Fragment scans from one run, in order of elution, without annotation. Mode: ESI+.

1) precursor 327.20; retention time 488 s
132.936:100
176.995:49
185.140:4
215.018:7
221.163:15
233.018:4
239.132:27
265.051:9
283.171:22
285.167:5
290.929:11
296.680:7
309.067:30
316.223:4

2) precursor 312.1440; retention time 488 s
174.911:4
193.076:4
202.071:2
203.007:6
220.091:1
220.862:2
230.117:2
247.997:16
266.061:100
267.098:3
276.045:3
277.116:1
284.247:1
294.151:24

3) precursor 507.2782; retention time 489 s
317.088:5
360.090:5
362.004:6
377.927:6
418.084:14
423.213:6
436.733:5
454.264:10
466.524:6
472.109:47
472.806:7
475.659:5
490.132:100
499.897:5

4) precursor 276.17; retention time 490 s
140.099:5
187.025:13
207.172:4
230.064:3
231.143:4
232.022:10
234.943:100
240.983:13
252.947:4
258.125:9
258.892:28
261.231:6
267.924:7
269.704:3

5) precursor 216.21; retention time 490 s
121.049:11
147.063:31
155.811:7
159.876:7
169.967:21
171.100:37
172.830:15
174.898:86
177.158:6
179.020:24
185.092:7
198.013:100
198.927:34
207.037:18

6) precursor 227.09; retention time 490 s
81.017:3
99.939:2
123.116:1
135.033:1
153.082:3
156.919:1
163.133:3
164.921:13
169.205:4
184.985:2
185.930:3
191.028:14
209.077:100
218.268:2

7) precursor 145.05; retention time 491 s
68.923:7
70.918:12
73.069:6
80.977:7
84.960:14
86.946:5
88.017:5
97.019:19
98.937:44
103.848:24
108.952:14
114.998:18
116.866:7
126.949:100

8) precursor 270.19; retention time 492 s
135.047:1
162.149:2
198.199:1
213.095:1
223.987:4
225.180:5
225.867:2
226.920:1
229.011:14
233.895:4
239.943:1
251.998:13
253.109:100

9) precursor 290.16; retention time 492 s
150.193:2
205.012:17
209.226:21
243.971:13
245.241:5
247.143:6
248.170:3
249.096:21
253.832:54
255.204:18
262.745:5
270.994:5
271.967:51
272.967:100

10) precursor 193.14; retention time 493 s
58.996:7
100.973:2
116.896:33
134.908:3
146.997:1
151.135:2
151.848:100
165.014:2
171.942:3
174.995:17
181.207:1

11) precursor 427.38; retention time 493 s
128.963:37
237.187:5
251.018:11
268.914:100
287.051:26
295.327:4
315.274:5
346.028:7
364.657:6
373.239:5
390.932:6
392.740:5
409.300:16
415.459:5

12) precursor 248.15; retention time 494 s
107.973:9
124.033:5
170.115:5
187.200:10
187.977:9
194.983:13
202.056:20
203.930:71
206.995:11
221.254:25
230.142:35
231.015:100
239.171:30
248.149:22

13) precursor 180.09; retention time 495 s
87.889:8
97.962:7
109.965:3
117.045:5
123.880:3
133.925:5
138.964:12
144.054:14
149.076:5
151.937:10
153.122:2
162.035:40
162.846:100
171.131:28

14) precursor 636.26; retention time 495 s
256.974:24
409.020:36
430.087:33
480.162:31
504.255:24
517.907:38
543.129:24
548.168:35
605.001:35
618.434:100
619.306:37
621.558:32
626.601:37
627.840:33

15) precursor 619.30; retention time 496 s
229.005:24
374.995:31
387.327:32
390.258:36
391.389:44
479.118:23
515.062:32
546.845:100
559.905:58
570.053:32
574.349:53
583.382:83
597.360:51
610.146:54

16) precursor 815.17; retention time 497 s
479.203:70
493.369:33
514.482:25
554.737:30
650.016:34
654.448:37
656.431:100
675.227:32
681.543:66
750.485:34
751.530:26
777.872:72
779.129:51
797.465:79

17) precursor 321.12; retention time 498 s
156.138:97
178.047:14
190.241:15
222.166:18
261.031:57
275.040:49
278.946:26
279.859:30
281.055:15
285.139:70
293.185:13
295.996:20
303.279:100
312.104:17

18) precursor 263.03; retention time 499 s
175.195:2
181.974:3
199.047:1
200.817:3
216.939:100
219.046:1
221.044:7
221.881:3
226.220:1
227.131:1
244.060:2
245.001:17
257.981:1

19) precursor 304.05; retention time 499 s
150.843:9
172.111:15
233.167:21
234.993:10
244.199:12
251.162:35
259.017:42
262.268:28
262.898:100
267.134:13
268.702:16
285.098:17
286.041:73
287.019:32

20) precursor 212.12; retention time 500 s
93.946:82
118.962:100
170.026:2
170.855:6
194.039:5
195.051:94
203.047:4

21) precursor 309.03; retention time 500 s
207.235:13
235.963:17
243.251:13
247.290:11
263.078:100
264.198:11
267.853:68
271.049:10
273.051:13
285.777:27
290.223:32
290.982:66
293.158:17
299.337:10

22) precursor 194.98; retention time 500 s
88.883:5
132.990:4
134.883:17
138.043:6
149.077:3
151.109:3
152.876:4
153.871:100
159.093:4
163.070:4
165.876:5
166.973:3
174.041:4
177.085:23

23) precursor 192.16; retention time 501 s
118.994:52
123.917:6
145.944:7
146.849:9
149.823:62
150.897:100
160.020:4
162.070:9
164.017:10
168.946:10
171.192:18
174.075:23
175.114:4
180.181:9

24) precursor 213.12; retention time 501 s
88.073:2
93.899:100
94.923:37
118.967:96
119.930:34
166.815:6
177.134:4
185.158:1
195.084:73
196.070:63

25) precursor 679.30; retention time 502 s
358.221:8
421.947:6
451.263:7
469.126:7
479.229:28
496.186:83
497.127:26
513.598:6
514.189:100
530.219:5
643.033:14
643.992:5
660.615:7
661.366:35

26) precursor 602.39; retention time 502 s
232.136:20
263.171:24
360.177:26
364.093:23
414.171:26
442.194:21
444.192:55
488.950:38
515.580:29
555.687:48
584.716:28
585.511:27
586.339:25
593.640:100

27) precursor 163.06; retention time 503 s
72.925:2
91.023:6
98.874:4
107.117:7
114.906:5
116.926:100
119.947:6
120.896:98
121.833:22
134.995:7
138.931:7
139.950:8
142.009:2
144.954:8

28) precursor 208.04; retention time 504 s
125.994:6
147.129:8
147.889:5
162.107:8
166.170:12
166.882:100
171.964:8
178.006:8
180.070:12
184.911:35
186.943:23
190.041:59
191.158:35
196.135:21

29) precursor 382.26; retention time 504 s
212.059:34
253.214:18
280.006:16
306.874:34
321.816:11
325.984:12
339.070:14
340.918:12
345.273:22
346.855:10
349.700:23
351.941:16
364.013:100
375.982:21

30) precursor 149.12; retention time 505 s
72.935:100
108.017:3
116.918:35
120.904:6
128.049:5
130.895:49

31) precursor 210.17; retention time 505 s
95.923:4
131.013:2
144.085:3
146.810:2
152.109:8
154.182:21
166.012:5
168.892:32
180.039:8
182.174:4
185.936:3
192.040:22
193.019:100
194.017:19

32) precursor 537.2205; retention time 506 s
183.145:45
243.248:41
359.141:56
372.201:69
402.311:60
465.428:42
489.080:43
499.055:71
501.164:48
504.693:71
506.198:93
515.470:52
518.093:96
528.388:100

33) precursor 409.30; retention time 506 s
161.113:21
212.038:21
227.108:12
227.972:21
253.156:26
291.153:11
318.274:14
348.891:19
363.106:53
390.990:64
392.761:14
399.664:45
400.222:100
401.150:12

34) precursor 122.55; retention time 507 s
57.053:40
79.032:19
81.051:9
93.957:10
106.114:9
107.972:100
110.085:15

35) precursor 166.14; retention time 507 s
84.014:3
94.012:4
109.982:10
111.118:2
119.919:33
124.019:6
124.863:39
126.044:3
133.875:7
138.024:16
144.924:10
147.942:24
148.984:100
154.119:8

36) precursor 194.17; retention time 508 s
57.986:7
59.037:4
99.865:6
117.979:8
134.873:30
138.044:7
149.127:5
151.916:12
152.858:100
166.034:10
172.934:3
176.144:11
177.022:8
185.049:4

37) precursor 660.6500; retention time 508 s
396.866:40
407.329:29
417.506:27
419.231:31
428.328:28
445.502:37
463.541:69
526.366:30
527.133:41
538.258:43
635.618:32
642.269:100
643.142:50
651.938:68

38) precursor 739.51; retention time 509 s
369.152:37
391.950:54
544.905:70
575.073:37
588.663:34
646.424:37
656.314:46
672.884:33
676.258:68
693.301:54
721.572:53
730.644:100
731.834:40
734.092:34

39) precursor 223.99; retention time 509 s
92.888:10
121.004:10
146.972:11
163.034:10
164.106:10
165.000:72
168.146:8
176.976:61
177.960:31
182.882:100
205.032:13
206.058:39
207.195:10
215.168:10

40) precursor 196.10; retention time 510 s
83.894:9
94.915:9
107.106:7
136.055:9
138.075:16
139.004:10
151.062:8
153.882:21
154.885:100
160.863:27
175.218:49
178.065:32
179.138:12
186.903:15

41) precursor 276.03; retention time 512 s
194.205:13
204.150:7
208.840:16
219.187:7
230.967:21
231.789:8
234.117:14
234.876:100
240.059:12
241.157:25
256.782:15
258.083:39
258.895:22
266.261:8

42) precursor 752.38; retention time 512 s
505.031:21
544.364:12
572.785:13
614.416:10
645.096:62
647.135:13
659.246:11
663.365:51
678.001:11
679.005:23
692.302:23
716.129:17
734.228:100
743.309:12

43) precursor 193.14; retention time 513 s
100.920:2
116.934:47
135.089:5
146.959:2
151.049:1
151.814:100
164.993:2
169.938:2
174.916:15
176.152:1

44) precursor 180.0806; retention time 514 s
90.930:7
107.119:5
120.882:8
122.951:11
125.014:12
134.899:20
139.073:49
153.110:10
154.095:5
160.117:20
161.133:6
163.143:100
163.926:23
168.818:9

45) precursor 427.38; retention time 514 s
128.988:17
141.049:7
251.045:4
269.098:100
286.876:33
311.221:3
369.180:5
369.910:4
380.923:4
391.263:4
392.160:4
408.975:25
410.138:4
417.921:6

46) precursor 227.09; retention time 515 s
123.036:2
124.139:1
145.074:2
151.179:1
153.065:3
163.108:3
164.995:15
169.110:1
181.077:4
185.884:4
191.047:15
199.122:5
208.062:1
209.047:100

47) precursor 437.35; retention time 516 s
204.892:4
267.237:3
272.104:6
281.346:3
323.200:8
347.130:8
359.283:4
390.958:13
392.124:100
400.969:3
408.753:3
418.702:8
419.292:17
420.084:8

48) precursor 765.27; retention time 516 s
336.347:23
453.781:16
499.429:44
529.360:16
561.579:22
567.337:17
599.174:74
666.450:20
715.065:53
729.342:27
732.927:100
748.284:99
755.897:58
756.520:67

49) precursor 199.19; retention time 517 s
69.007:4
82.883:7
96.068:6
96.948:5
98.065:7
107.959:8
111.011:7
139.115:5
157.148:5
157.919:100
163.084:5
178.074:6
181.036:36
190.158:5

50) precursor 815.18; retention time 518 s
361.972:40
440.177:39
470.421:42
536.120:35
569.453:24
593.248:49
631.617:75
683.953:50
733.396:30
733.928:42
770.231:35
771.950:33
779.223:64
796.312:100

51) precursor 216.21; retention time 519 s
135.043:12
142.043:14
147.135:30
155.984:17
157.148:8
160.105:17
171.067:16
174.844:62
179.087:21
181.163:6
197.997:100
199.007:34
200.955:9
207.028:50

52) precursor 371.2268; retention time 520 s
129.063:10
133.007:100
147.047:11
176.974:84
221.034:34
240.103:11
259.028:32
265.074:30
283.126:58
327.099:39
332.994:6
333.948:4
353.177:37
354.126:4

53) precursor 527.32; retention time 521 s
299.188:35
314.213:18
317.065:22
381.155:20
396.392:30
414.069:100
424.763:18
481.403:33
482.111:28
508.733:46
509.314:53
510.227:18
518.169:27
521.615:27

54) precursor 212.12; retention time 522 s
93.937:78
118.949:92
130.070:2
134.967:1
138.062:1
149.015:1
159.166:2
167.050:2
170.021:9
175.847:3
180.111:2
181.850:3
194.038:26
194.992:100

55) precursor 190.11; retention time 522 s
77.014:15
102.110:8
139.019:27
148.882:100
157.983:11
159.869:95
160.975:8
162.034:53
163.046:8
166.873:12
168.986:76
171.961:61
172.889:53
181.044:73

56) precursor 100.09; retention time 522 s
58.000:53
59.044:15
71.973:100
81.917:19

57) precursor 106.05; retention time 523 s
60.036:49
83.955:100
85.917:15
89.000:19

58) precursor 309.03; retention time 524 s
226.201:14
227.806:11
245.195:43
246.188:10
250.012:18
260.213:15
263.027:71
265.113:16
267.802:46
272.891:30
290.050:11
291.108:100
300.201:21
302.996:17

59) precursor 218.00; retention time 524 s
88.003:22
116.110:13
128.080:12
161.828:10
171.938:16
172.870:32
177.026:100
180.061:11
181.160:11
199.145:19
199.946:32
201.090:42
202.021:19
208.926:10

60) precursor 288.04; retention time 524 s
181.984:10
213.830:10
224.909:19
241.986:15
246.986:100
248.284:11
253.052:10
256.160:9
262.963:8
269.995:61
271.035:25
272.217:16
278.312:12
282.285:25

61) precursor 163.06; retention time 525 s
90.946:7
98.963:6
107.044:3
114.850:5
116.906:100
118.953:3
119.888:4
120.962:52
121.854:16
134.929:6
138.937:3
139.899:3
141.911:2
144.934:7

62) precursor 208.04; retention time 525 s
134.971:9
148.020:21
149.052:37
152.088:7
163.090:12
163.913:9
166.051:6
166.952:73
171.106:7
176.893:6
184.841:21
190.016:100
191.009:11
198.867:9

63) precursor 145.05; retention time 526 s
70.949:11
73.026:3
80.969:3
84.955:4
88.056:3
96.951:19
98.899:40
103.084:4
103.941:12
108.864:13
114.996:11
124.133:2
126.926:100
132.976:2

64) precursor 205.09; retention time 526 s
114.964:8
135.096:16
149.137:23
158.971:50
161.002:29
163.088:67
164.005:13
169.145:12
176.996:60
178.201:7
187.081:100
188.120:24
195.839:9
201.821:22

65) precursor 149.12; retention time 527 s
99.883:1
103.868:1
105.037:2
105.948:9
107.113:8
108.132:1
116.959:57
120.976:27
121.889:1
127.877:11
130.958:100
140.035:2
147.050:6

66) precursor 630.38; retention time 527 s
367.139:48
371.079:75
398.707:31
454.218:40
487.263:39
509.834:40
551.615:84
568.400:100
599.508:36
600.506:30
612.468:99
613.479:62
618.228:69
620.235:53

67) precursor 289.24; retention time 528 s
134.978:6
145.151:8
156.061:12
164.866:16
196.032:6
209.092:9
231.262:27
243.087:11
245.121:8
247.947:36
252.923:45
271.044:100
271.955:8
279.973:6

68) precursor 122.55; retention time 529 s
77.904:4
78.986:25
80.971:6
81.872:7
88.037:2
95.007:14
96.123:3
97.996:4
105.043:28
106.116:5
107.980:100
111.025:6
112.949:5
116.845:16

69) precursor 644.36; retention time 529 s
322.379:7
368.934:14
438.690:14
480.193:11
486.250:100
498.275:62
513.251:8
537.107:8
543.781:12
553.092:11
555.079:8
608.167:35
626.237:67
635.359:13

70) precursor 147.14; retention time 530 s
69.080:42
73.070:19
96.995:34
105.103:33
105.911:26
109.050:28
119.136:62
128.945:100
129.858:30
130.876:21
133.091:32
134.887:37
138.112:92
138.991:20

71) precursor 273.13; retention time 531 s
161.072:17
178.903:18
198.968:37
216.177:19
231.191:19
231.916:25
233.100:18
237.194:45
241.189:15
251.152:41
252.145:45
255.112:100
256.260:30
264.720:17

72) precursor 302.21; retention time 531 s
132.163:10
143.031:34
170.936:100
225.171:1
231.203:2
234.217:1
238.224:2
239.156:2
256.904:2
260.783:3
266.897:2
278.968:2
283.973:16
284.952:7

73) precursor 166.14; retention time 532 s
106.971:11
110.004:4
120.055:70
121.906:7
123.979:14
124.908:28
125.942:8
128.084:4
137.986:5
144.980:15
148.042:21
149.059:100
153.999:5
156.812:4

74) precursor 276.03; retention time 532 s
107.066:4
193.058:15
216.991:4
221.022:6
231.020:5
232.247:3
234.277:4
234.816:100
239.954:3
240.878:12
247.121:4
258.018:45
258.921:50
269.887:5

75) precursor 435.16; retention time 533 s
276.134:18
286.046:21
303.982:100
331.223:6
368.884:4
388.902:13
399.009:19
415.067:9
416.331:10
417.187:98
419.979:7
425.450:7
426.336:13
426.868:5

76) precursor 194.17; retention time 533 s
57.945:6
99.942:7
135.035:31
149.078:2
152.840:100
159.199:3
166.044:4
168.835:2
170.863:6
173.008:3
175.926:4
177.220:3
179.153:2
184.877:2

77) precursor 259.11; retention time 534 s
99.040:5
112.960:26
155.911:7
160.987:3
183.030:7
184.064:4
184.993:6
202.038:17
208.967:3
212.776:30
216.152:3
217.897:7
239.980:6
241.078:100

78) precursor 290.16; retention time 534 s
127.895:6
208.761:6
226.972:31
229.995:12
243.848:9
248.916:10
253.936:26
255.193:83
262.008:5
262.930:9
266.251:11
271.203:7
272.333:100
273.047:62

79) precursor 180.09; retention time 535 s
88.031:6
90.055:6
100.116:7
106.141:5
118.078:3
119.000:2
137.882:3
138.877:8
152.075:9
156.942:8
159.197:2
161.917:28
162.944:100
165.168:6

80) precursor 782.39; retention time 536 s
258.795:21
495.113:29
498.196:35
556.358:27
576.093:47
601.170:40
614.106:19
617.241:51
688.211:29
693.327:100
697.590:22
760.828:56
764.388:65
768.170:35

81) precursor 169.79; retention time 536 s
108.944:63
111.085:17
122.941:14
125.955:10
127.944:15
141.101:100
142.032:18
148.851:24
150.999:51
151.968:24
153.063:14
153.899:10
155.173:35
159.921:27

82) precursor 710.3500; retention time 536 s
363.181:28
473.944:47
491.340:59
545.189:38
552.193:52
563.347:47
581.061:44
634.736:83
666.175:59
678.556:100
692.205:87
693.474:61
694.290:31
702.315:35

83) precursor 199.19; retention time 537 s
82.946:9
86.055:6
94.944:5
96.072:5
96.924:8
98.008:6
106.927:7
111.056:13
120.957:6
153.031:6
157.107:6
157.900:100
163.123:5
180.988:35

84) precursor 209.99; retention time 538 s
126.989:25
154.186:60
164.126:70
167.012:28
168.110:23
168.861:85
173.824:41
182.015:50
188.905:26
191.210:52
191.960:100
193.103:65
198.200:44
200.917:26

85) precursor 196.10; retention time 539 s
80.878:8
95.092:4
119.036:7
133.139:13
133.886:4
135.942:7
138.854:4
153.890:18
154.889:100
161.025:23
175.051:7
177.880:48
179.101:30
186.961:13

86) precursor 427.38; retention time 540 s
128.832:20
197.236:9
269.130:100
287.027:43
311.873:6
313.017:8
314.973:17
317.676:8
377.383:6
382.773:7
388.658:7
390.709:7
391.328:6
409.260:38

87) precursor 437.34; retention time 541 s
148.969:5
152.150:3
202.966:4
237.115:12
279.978:5
322.818:3
345.220:3
390.863:10
391.423:16
392.042:100
395.670:6
401.797:3
404.909:10
419.284:24

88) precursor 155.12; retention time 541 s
72.936:36
94.873:6
109.004:12
110.949:11
111.989:2
112.953:12
123.022:7
126.991:3
133.849:15
135.136:4
136.925:100
138.113:6
144.060:8
145.867:7

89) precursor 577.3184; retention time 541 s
275.913:24
278.260:26
354.321:22
389.185:50
444.386:37
466.396:27
471.922:28
476.660:27
480.461:63
489.501:20
496.402:22
499.285:30
559.340:99
568.383:100

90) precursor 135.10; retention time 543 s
72.891:48
88.910:100
92.990:2
107.041:7
108.908:2
113.911:2
116.983:50

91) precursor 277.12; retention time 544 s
143.157:7
166.980:6
171.195:7
203.126:24
207.143:6
213.254:4
214.195:20
230.773:12
235.199:17
235.826:6
241.126:12
259.056:100
262.898:6
268.248:7

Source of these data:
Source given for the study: sea water
Acquired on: TSQ Vantage (Thermo Scientific)
Sample: setting: coastal bay, surface water; material: surface seawater; method: reverse phase LC, TSQ Vantage SRM, ESI
Data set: MetaboLights MTBLS293 - GNPS Metabolites from surface seawater collected in Narragansett Bay
Accession: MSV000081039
